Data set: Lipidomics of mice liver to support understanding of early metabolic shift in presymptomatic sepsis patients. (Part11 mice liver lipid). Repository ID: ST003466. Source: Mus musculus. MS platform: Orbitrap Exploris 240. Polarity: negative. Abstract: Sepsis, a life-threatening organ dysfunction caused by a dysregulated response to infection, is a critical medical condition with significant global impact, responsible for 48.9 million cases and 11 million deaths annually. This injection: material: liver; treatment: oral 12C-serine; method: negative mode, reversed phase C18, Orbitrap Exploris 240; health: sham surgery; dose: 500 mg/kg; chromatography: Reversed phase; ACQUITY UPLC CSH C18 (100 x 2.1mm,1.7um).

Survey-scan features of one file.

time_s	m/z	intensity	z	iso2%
510	935.113	2.4e5	1	66
511	1097.086	5.1e5	1	85
512	1101.081	1.6e5	1	23
519	219.845	4.6e5	-	-
519	221.842	3.3e5	-	-
519	812.581	3.3e5	1	12
519	207.837	3.0e5	-	-
519	205.840	2.8e5	-	-
519	1107.980	1.8e5	1	70
519	1026.076	1.8e5	1	-
519	1023.092	1.7e5	1	86
519	261.892	1.4e5	-	-
519	1105.983	1.3e5	1	-
519	255.822	1.2e5	-	-
520	304.914	8.2e5	-	-
520	242.943	4.1e5	1	-
520	508.876	1.5e5	-	-
521	288.936	2.5e5	-	-
522	1007.145	4.3e5	1	74
522	832.511	2.0e5	1	-
522	752.523	1.8e5	1	17
522	843.167	1.5e5	1	54
523	1028.068	1.8e5	1	-
524	440.889	2.6e5	-	-
524	378.918	1.5e5	-	-
525	869.165	2.3e5	1	98
526	249.978	3.0e5	-	-
528	884.563	1.9e5	1	15
530	838.596	3.4e5	1	13
530	887.565	3.1e5	1	-
530	310.931	1.9e5	-	-
530	742.530	1.9e5	-	-
531	808.510	1.7e5	1	18
532	294.885	1.3e5	-	-
532	372.901	2.0e5	-	-
534	257.819	1.3e5	-	-
535	931.131	1.2e5	1	-
536	1247.103	2.8e5	1	-
536	790.500	2.4e5	-	-
537	852.470	1.7e5	1	-
